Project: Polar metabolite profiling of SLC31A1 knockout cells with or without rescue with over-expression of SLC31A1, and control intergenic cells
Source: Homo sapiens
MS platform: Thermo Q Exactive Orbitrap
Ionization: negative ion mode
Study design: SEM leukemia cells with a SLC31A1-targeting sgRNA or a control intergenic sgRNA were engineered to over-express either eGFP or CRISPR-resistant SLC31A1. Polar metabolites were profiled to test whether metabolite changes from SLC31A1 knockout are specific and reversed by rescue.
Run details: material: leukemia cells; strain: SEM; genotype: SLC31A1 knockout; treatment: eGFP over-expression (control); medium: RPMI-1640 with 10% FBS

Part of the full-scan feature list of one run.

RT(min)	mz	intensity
18.82	100.986	3.6e6
18.82	244.906	1.3e6
18.82	228.932	1.0e6
18.82	310.878	5.7e5
18.82	350.870	4.9e5
18.82	366.844	4.6e5
18.82	188.939	4.5e5
18.82	184.968	4.5e5
18.82	166.957	3.9e5
18.82	432.816	3.8e5
18.82	416.842	3.4e5
18.82	334.897	3.0e5
18.93	76.970	1.4e6
18.96	100.986	1.4e6
18.99	172.958	1.8e6
19.01	94.993	6.6e5
19.01	96.978	6.3e5
19.04	146.966	2.2e6
19.04	116.929	2.1e6
19.15	105.019	6.7e5
19.21	172.958	2.1e6
19.23	116.929	2.2e6
19.34	128.035	2.4e6
19.34	76.970	1.5e6
19.34	105.019	7.7e5
19.34	94.993	7.0e5
19.34	96.978	6.7e5
19.45	146.966	2.1e6
19.45	100.986	1.6e6
19.45	334.897	4.5e5
19.48	96.977	6.6e5
19.56	128.035	2.3e6
19.59	76.970	1.5e6
19.59	80.965	7.4e5
19.59	96.978	7.3e5
19.62	94.993	7.6e5
19.67	105.019	7.7e5
19.73	172.958	2.2e6
19.73	100.986	9.8e5
19.75	116.929	2.4e6
19.75	105.019	7.5e5
19.75	80.965	6.9e5
19.78	94.993	7.5e5
19.84	128.035	2.5e6
19.86	76.970	1.5e6
